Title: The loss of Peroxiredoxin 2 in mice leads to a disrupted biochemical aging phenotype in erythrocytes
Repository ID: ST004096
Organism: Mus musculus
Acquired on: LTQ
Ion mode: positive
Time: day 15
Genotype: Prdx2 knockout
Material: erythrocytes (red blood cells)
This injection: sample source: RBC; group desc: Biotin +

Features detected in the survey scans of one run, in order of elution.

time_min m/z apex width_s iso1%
5.69 803.8 3.5e4 4 -
5.69 676.4 3.2e4 2 49
5.69 750.4 2.7e4 5 -
5.69 434.4 2.7e4 4 -
5.69 357.3 2.4e4 3 -
5.69 348.2 2.3e4 5 -
5.69 775.4 2.2e4 2 -
5.69 622.0 1.6e4 2 -
5.69 423.4 1.5e4 3 -
5.69 777.6 1.5e4 8 -
5.69 698.6 1.4e4 4 -
5.69 646.2 1.2e4 4 -
5.70 563.3 5.4e4 2 44
5.70 772.6 5.1e4 3 50
5.70 337.0 3.5e4 2 -
5.70 862.3 2.1e4 6 -
5.70 902.3 1.8e4 3 -
5.70 520.4 1.3e4 2 -
5.70 216.0 1.3e4 2 -
5.70 689.4 1.2e4 4 -
5.70 817.5 6.5e4 6 -
5.70 622.4 4.4e4 2 31
5.70 766.5 3.7e4 4 -
5.70 508.2 2.7e4 2 48
5.70 341.4 2.2e4 8 -
5.70 358.2 1.7e4 6 -
5.70 352.3 1.1e4 10 -
5.71 511.9 7.0e4 2 26
5.71 453.2 5.6e4 3 -
5.71 346.1 4.0e4 2 33
5.71 720.3 2.7e4 7 57
5.71 751.5 2.5e4 7 -
5.71 298.3 1.9e4 5 -
5.71 238.1 1.4e4 5 -
5.71 580.2 1.3e4 4 -
5.72 771.7 3.3e4 6 -
5.72 925.7 1.2e4 3 -
5.72 786.7 3.7e4 4 44
5.72 672.5 2.3e4 2 -
5.72 436.2 2.3e4 7 -
5.72 853.9 2.0e4 7 -
5.72 315.3 1.9e4 6 -
5.72 767.5 1.5e4 3 -
5.72 586.5 1.2e4 2 -
5.72 572.4 1.2e4 8 -
5.72 917.3 1.2e4 4 -
5.73 384.2 5.2e4 3 -
5.73 310.4 3.7e4 2 -
5.73 628.4 3.2e4 2 46
5.73 868.4 1.9e4 2 -
5.73 373.8 1.6e4 3 -
5.73 380.2 1.5e4 14 -
5.73 675.4 1.4e4 2 -
5.73 703.5 1.4e4 2 -
5.74 546.4 7.3e4 2 -
5.74 805.5 6.8e4 2 -
5.74 816.4 5.8e4 6 -
5.74 823.9 4.4e4 2 -
5.74 540.3 4.1e4 2 -
5.74 804.5 3.9e4 6 -
5.74 827.6 3.3e4 3 -
5.74 584.5 2.7e4 4 -
5.74 432.4 2.6e4 2 -
5.74 785.7 2.5e4 7 -
5.74 808.3 2.3e4 3 -
5.74 176.1 2.3e4 19 -
5.74 390.4 2.2e4 3 -
5.74 158.2 2.0e4 5 -
5.74 861.4 1.8e4 6 -
5.74 690.4 1.8e4 3 71
5.74 802.8 1.8e4 6 -
5.74 504.4 1.7e4 5 42
5.74 530.3 1.7e4 6 -
5.74 327.4 1.6e4 7 -
5.74 776.4 1.5e4 5 -
5.74 495.7 1.4e4 4 -
5.74 936.4 1.4e4 4 -
5.74 856.8 1.2e4 4 -
5.74 138.2 1.1e4 9 -
5.74 702.6 1.1e4 4 -
5.74 853.2 1.1e4 2 -
5.74 446.3 1.1e4 2 -
5.74 589.8 4.3e4 3 -
5.74 501.5 4.2e4 3 -
5.74 329.4 3.9e4 8 -
5.74 800.6 2.7e4 4 -
5.74 780.4 2.7e4 7 -
5.74 280.2 2.6e4 2 -
5.74 815.6 1.9e4 7 -
5.74 530.6 1.9e4 3 -
5.74 406.1 1.5e4 7 -
5.74 318.2 1.5e4 6 -
5.74 162.0 1.3e4 6 -
5.75 496.4 4.9e4 2 -
5.75 798.6 4.5e4 4 -
5.75 368.2 3.1e4 5 -
5.75 400.1 3.0e4 3 -
5.75 319.4 1.8e4 7 -
5.75 225.2 1.8e4 4 -
5.75 845.6 1.6e4 5 -
5.75 716.5 1.6e4 7 -
5.75 863.5 1.4e4 8 74
5.75 137.1 1.3e4 22 -
5.75 726.1 1.3e4 6 -
5.76 452.2 4.2e4 2 -
5.76 357.2 2.5e4 4 -
5.76 449.6 2.4e4 7 -
5.76 694.5 2.2e4 3 -
5.76 155.1 2.2e4 11 -
5.76 739.5 2.2e4 2 -
5.76 791.0 2.1e4 5 -
5.76 807.3 1.9e4 4 -
5.76 366.1 1.9e4 5 -
5.76 507.6 1.8e4 2 -
5.76 729.4 1.7e4 6 -
5.76 891.2 1.6e4 5 -
5.76 696.3 1.4e4 4 -
5.76 821.4 1.4e4 3 -
5.76 462.3 1.2e4 2 -
5.76 738.0 1.2e4 5 -
5.76 118.2 1.1e4 10 -
5.76 839.3 7.9e4 3 62
5.76 408.3 7.1e4 2 -
5.76 208.2 4.8e4 10 -
5.76 386.1 3.6e4 5 -
5.76 825.5 3.5e4 4 -
5.76 362.1 3.4e4 4 -
5.76 409.2 3.4e4 2 -
5.76 410.3 3.0e4 10 -
5.76 664.4 3.0e4 2 -
5.76 814.6 2.3e4 5 -
5.76 876.5 2.2e4 6 -
5.76 565.8 2.1e4 3 -
5.76 296.2 2.0e4 4 -
5.76 781.2 1.8e4 3 -
5.76 879.6 1.7e4 5 -
5.76 272.2 1.7e4 9 -
5.76 248.1 1.7e4 5 -
5.76 686.5 1.6e4 4 -
5.76 292.2 1.5e4 16 -
5.76 556.1 1.4e4 5 -
5.76 288.1 1.4e4 5 -
5.76 612.5 1.3e4 6 -
5.76 534.1 1.3e4 3 -
5.77 344.0 5.7e4 4 36
5.77 842.5 5.0e4 4 32
5.77 210.1 4.8e4 23 -
5.77 830.6 4.4e4 3 -
5.77 831.8 4.3e4 1 -
5.77 320.2 4.2e4 2 -
5.77 844.4 4.0e4 2 -
5.77 740.5 4.0e4 4 51
5.77 824.6 3.7e4 8 -
5.77 364.2 3.3e4 2 -
5.77 343.3 3.3e4 4 -
5.77 407.4 3.1e4 6 -
5.77 188.1 2.9e4 8 -
5.77 268.2 2.7e4 2 -
5.77 829.4 2.6e4 4 -
5.77 862.6 2.5e4 3 -
5.77 228.2 2.5e4 3 -
5.77 568.5 2.1e4 4 59
5.77 806.1 2.1e4 4 -
5.77 337.2 2.0e4 4 -
5.77 339.2 2.0e4 5 -
5.77 857.2 1.8e4 5 -
5.77 214.2 1.6e4 9 -
5.77 672.7 1.6e4 2 -
5.77 306.2 1.6e4 3 -
5.77 219.2 1.5e4 6 -
5.77 131.2 1.5e4 3 -
5.77 134.1 1.4e4 10 -
5.77 714.3 1.4e4 6 -
5.77 885.6 1.3e4 3 -
5.77 701.5 1.2e4 4 -
5.77 778.0 1.2e4 3 -
5.78 482.1 7.5e4 2 -
5.78 445.4 4.7e4 2 45
5.78 385.3 3.7e4 6 -
5.78 423.1 2.5e4 2 -
5.78 365.3 2.4e4 3 -
5.78 732.5 2.3e4 4 62
5.78 860.4 2.2e4 4 -
5.78 689.1 2.1e4 3 57
5.78 270.3 1.8e4 9 -
5.78 779.6 1.5e4 6 -
5.78 289.2 1.5e4 6 -
5.78 608.4 1.5e4 4 -
5.78 281.2 1.4e4 11 -
5.78 765.4 1.2e4 4 -
5.78 115.1 1.1e4 5 -
5.78 678.5 6.3e4 2 44
5.78 841.9 4.4e4 5 -
5.78 481.5 4.2e4 3 -
5.78 412.3 3.7e4 5 -
5.78 182.2 3.0e4 6 -
5.78 793.8 2.8e4 3 -
5.78 847.4 2.1e4 6 -
5.78 912.4 2.0e4 3 -
5.78 244.1 1.6e4 16 -
